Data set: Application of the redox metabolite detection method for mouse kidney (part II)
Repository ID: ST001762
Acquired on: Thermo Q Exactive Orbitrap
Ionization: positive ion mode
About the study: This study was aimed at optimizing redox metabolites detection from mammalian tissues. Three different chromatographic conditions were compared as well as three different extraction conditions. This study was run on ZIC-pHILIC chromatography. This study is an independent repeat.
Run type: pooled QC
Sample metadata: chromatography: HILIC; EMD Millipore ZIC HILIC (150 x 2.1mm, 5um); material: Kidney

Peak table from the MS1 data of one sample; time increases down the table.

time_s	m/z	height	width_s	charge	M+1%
164	160.097	1.4e5	19	-	-
164	901.804	1.3e5	31	-	-
164	221.036	9.6e4	16	-	-
164	338.342	9.4e4	13	-	-
164	465.377	9.1e4	72	-	-
164	431.384	7.5e4	16	-	-
164	356.127	7.4e4	15	-	-
164	145.985	7.1e4	12	-	-
166	162.058	2.0e5	16	-	-
166	409.183	1.4e5	242	-	-
166	193.042	9.3e4	13	-	-
166	286.212	6.9e4	47	-	-
167	240.106	2.3e5	16	-	-
167	116.053	1.1e5	62	-	-
167	823.757	7.9e4	30	-	-
169	125.071	2.5e5	80	-	-
169	295.168	2.4e5	19	-	-
169	877.804	1.6e5	84	-	-
169	340.394	1.4e5	253	-	-
169	270.315	1.1e5	40	-	-
169	437.345	1.1e5	69	-	-
169	164.037	9.2e4	18	-	-
169	198.112	7.9e4	55	-	-
169	384.031	7.8e4	10	-	-
169	737.578	6.5e4	19	-	-
169	620.436	6.3e4	18	-	-
170	256.073	2.8e5	28	-	-
170	269.095	2.6e5	21	-	-
170	298.346	2.2e5	38	-	-
170	900.801	1.8e5	62	-	-
170	402.131	1.6e5	24	-	-
170	250.111	1.2e5	16	-	-
170	127.050	1.2e5	15	-	-
170	110.024	1.1e5	18	-	-
170	538.163	9.3e4	52	-	-
170	879.819	9.3e4	64	-	-
170	229.199	7.5e4	27	-	-
172	196.154	2.6e5	15	-	-
172	258.070	8.1e4	28	-	-
173	144.927	1.2e5	55	-	-
